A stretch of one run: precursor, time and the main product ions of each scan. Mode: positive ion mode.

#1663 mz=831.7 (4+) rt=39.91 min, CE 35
818.2(100.0), 758.6(87.4), 818.8(77.0), 1001.7(68.8), 780.3(66.8), 759.6(60.8), 816.4(48.1), 1009.0(43.9), 1010.0(40.9), 1283.6(38.0)

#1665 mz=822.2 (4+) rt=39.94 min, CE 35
733.4(100.0), 902.0(63.9), 983.7(49.5), 893.3(49.1), 676.1(49.0), 950.0(47.4), 874.2(41.6), 1163.1(41.0), 959.7(35.2), 775.7(33.4)

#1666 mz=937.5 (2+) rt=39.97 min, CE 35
686.4(100.0), 886.6(58.5), 1296.9(37.6), 1188.6(24.7), 988.5(22.3), 1170.6(19.6), 1086.7(19.0), 785.6(16.7), 887.6(15.5), 1152.6(14.2)

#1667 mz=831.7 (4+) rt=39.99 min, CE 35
818.8(100.0), 1002.3(55.7), 758.5(52.8), 1001.6(49.2), 759.6(37.4), 814.3(36.1), 816.9(31.2), 780.3(29.3), 818.0(28.3), 1058.8(26.9)

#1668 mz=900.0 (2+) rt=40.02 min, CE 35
1087.5(100.0), 779.0(81.0), 712.5(20.8), 694.3(13.9), 685.9(11.6), 728.4(9.6), 881.6(9.3), 1186.8(8.3), 371.3(7.2), 595.3(4.9)

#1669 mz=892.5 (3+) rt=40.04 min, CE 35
929.9(100.0), 986.8(64.6), 1125.1(35.2), 1043.1(32.1), 874.6(27.7), 1043.7(27.1), 1087.7(21.9), 1145.8(18.4), 802.9(18.3), 1101.8(17.3)

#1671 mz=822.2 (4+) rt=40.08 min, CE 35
733.4(100.0), 902.3(86.6), 893.3(57.0), 983.7(54.0), 874.4(53.9), 675.9(47.0), 776.0(42.5), 961.6(42.5), 955.2(41.2), 1163.4(38.3)

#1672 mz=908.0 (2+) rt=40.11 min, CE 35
1037.6(100.0), 760.3(27.8), 1087.6(19.0), 786.9(16.8), 778.2(16.2), 1324.8(12.1), 742.3(11.1), 890.0(8.7), 699.5(7.5), 1150.8(6.9)

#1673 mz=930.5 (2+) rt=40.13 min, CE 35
1359.6(100.0), 615.4(92.6), 1218.6(88.5), 501.4(73.5), 990.6(67.0), 1245.6(65.4), 1388.7(58.1), 912.7(49.8), 1475.7(49.7), 1656.8(44.2)

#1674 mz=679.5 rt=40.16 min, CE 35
661.5(100.0), 435.3(18.4), 336.1(6.4), 452.5(6.1), 562.3(5.4), 209.2(5.2), 326.3(5.0), 453.5(4.4), 662.6(4.2), 643.9(3.8)

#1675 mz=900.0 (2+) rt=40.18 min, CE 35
1087.6(100.0), 778.9(85.3), 712.4(18.3), 694.3(13.9), 882.3(13.0), 728.5(11.3), 686.0(10.0), 1186.7(8.8), 881.4(8.1), 769.9(6.3)

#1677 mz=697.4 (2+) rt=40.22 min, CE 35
565.3(100.0), 922.5(95.8), 1035.6(70.6), 418.3(38.4), 678.4(36.2), 829.4(30.6), 679.3(27.7), 807.5(27.5), 811.3(24.3), 609.3(19.8)

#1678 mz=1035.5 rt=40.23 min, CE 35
807.5(100.0), 678.5(20.6), 789.5(18.1), 1017.8(7.0), 1018.6(6.1), 790.5(2.8)

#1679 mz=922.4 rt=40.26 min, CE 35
807.5(100.0), 678.4(57.0), 905.6(25.0), 789.4(18.0), 904.7(13.3), 548.3(2.9), 661.5(2.5), 565.4(2.2)

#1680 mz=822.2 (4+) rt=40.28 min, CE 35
733.7(100.0), 902.3(69.8), 983.8(43.9), 874.5(43.2), 776.0(40.4), 893.3(40.2), 676.1(35.7), 666.5(28.4), 950.1(27.3), 961.8(23.6)

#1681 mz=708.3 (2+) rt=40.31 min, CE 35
609.4(100.0), 699.6(80.1), 1241.6(78.4), 807.5(69.4), 1242.7(27.6), 690.3(17.7), 610.4(16.5), 678.7(16.4), 691.1(15.4), 808.6(14.8)

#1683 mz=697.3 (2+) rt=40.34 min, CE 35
565.4(100.0), 922.6(95.8), 1035.6(68.9), 678.4(39.7), 418.2(38.2), 829.5(29.2), 679.3(29.1), 807.5(28.7), 811.4(27.3), 609.4(22.3)

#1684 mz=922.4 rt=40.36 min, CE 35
807.5(100.0), 678.5(56.7), 905.5(27.2), 904.4(17.6), 789.5(15.9), 661.5(2.8), 548.2(2.7), 565.3(2.7), 903.2(2.6), 886.7(2.0)

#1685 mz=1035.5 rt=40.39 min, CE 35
807.5(100.0), 678.5(21.7), 789.5(18.6), 1018.6(8.5), 1017.7(6.8), 1016.9(3.7), 790.5(3.6), 533.3(2.3)

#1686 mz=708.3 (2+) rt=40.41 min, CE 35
609.3(100.0), 1241.7(76.6), 807.5(66.6), 699.6(66.3), 690.5(35.4), 1242.7(30.5), 808.5(15.7), 678.5(15.5), 698.8(14.3), 610.3(13.6)

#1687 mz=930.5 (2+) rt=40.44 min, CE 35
615.4(100.0), 1359.6(89.9), 501.4(82.2), 1218.6(72.6), 1245.6(64.7), 990.6(61.4), 1656.8(49.3), 1388.7(45.4), 1475.9(45.3), 1103.7(38.9)

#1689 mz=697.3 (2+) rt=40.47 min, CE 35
565.3(100.0), 922.6(92.5), 1035.6(69.2), 418.3(40.9), 678.5(40.3), 807.4(33.2), 679.4(31.7), 829.4(29.4), 811.4(23.8), 892.4(21.7)

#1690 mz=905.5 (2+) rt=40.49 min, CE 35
1184.8(100.0), 1185.8(40.1), 698.5(31.1), 626.4(29.2), 1112.6(18.3), 811.5(9.1), 608.4(8.2), 1113.7(7.2), 598.4(6.7), 999.6(6.0)

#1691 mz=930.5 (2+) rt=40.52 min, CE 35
615.4(100.0), 1359.6(91.2), 501.3(87.3), 1218.6(80.7), 1245.6(75.2), 990.6(67.3), 1388.7(50.7), 1475.8(45.9), 1360.6(43.9), 1103.6(42.6)

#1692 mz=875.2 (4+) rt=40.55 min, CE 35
1055.7(100.0), 1206.3(94.5), 1087.6(86.1), 804.7(61.6), 544.6(42.7), 686.0(41.3), 971.7(41.1), 857.5(27.5), 1088.7(26.9), 675.5(21.0)

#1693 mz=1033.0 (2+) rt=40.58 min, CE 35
1532.6(100.0), 533.3(90.8), 908.6(67.9), 1626.7(61.0), 1426.7(57.9), 793.5(53.0), 869.3(51.2), 1533.7(46.1), 1789.8(45.2), 1279.6(43.4)

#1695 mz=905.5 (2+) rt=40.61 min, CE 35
1184.7(100.0), 1185.8(43.6), 626.3(30.5), 698.5(27.4), 1112.6(17.7), 811.5(10.2), 608.4(8.9), 598.3(6.7), 1113.7(6.5), 699.5(5.8)

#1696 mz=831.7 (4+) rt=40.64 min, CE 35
818.6(100.0), 1001.8(79.1), 758.5(54.6), 773.2(40.3), 759.7(36.8), 1058.4(34.7), 816.5(31.1), 813.4(26.3), 1009.7(25.0), 1284.1(24.8)

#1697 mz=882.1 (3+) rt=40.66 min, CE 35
986.6(100.0), 987.2(67.5), 813.8(42.1), 1100.4(40.5), 861.8(31.9), 819.7(31.5), 1165.3(25.4), 1164.6(23.0), 943.2(18.1), 869.8(17.7)

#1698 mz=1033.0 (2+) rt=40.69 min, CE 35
1532.5(100.0), 1426.6(54.2), 533.4(52.1), 1279.8(47.7), 908.4(44.0), 1626.7(40.5), 1015.3(39.9), 1419.5(37.7), 1021.7(35.6), 869.0(32.9)

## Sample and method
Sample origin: Homo sapiens
MS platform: Thermo LTQ XL
Method: gel loaded with 2ug_Protein
Treatment: exercise on treadmill
Material: sweat
Fraction: gel slice F
Run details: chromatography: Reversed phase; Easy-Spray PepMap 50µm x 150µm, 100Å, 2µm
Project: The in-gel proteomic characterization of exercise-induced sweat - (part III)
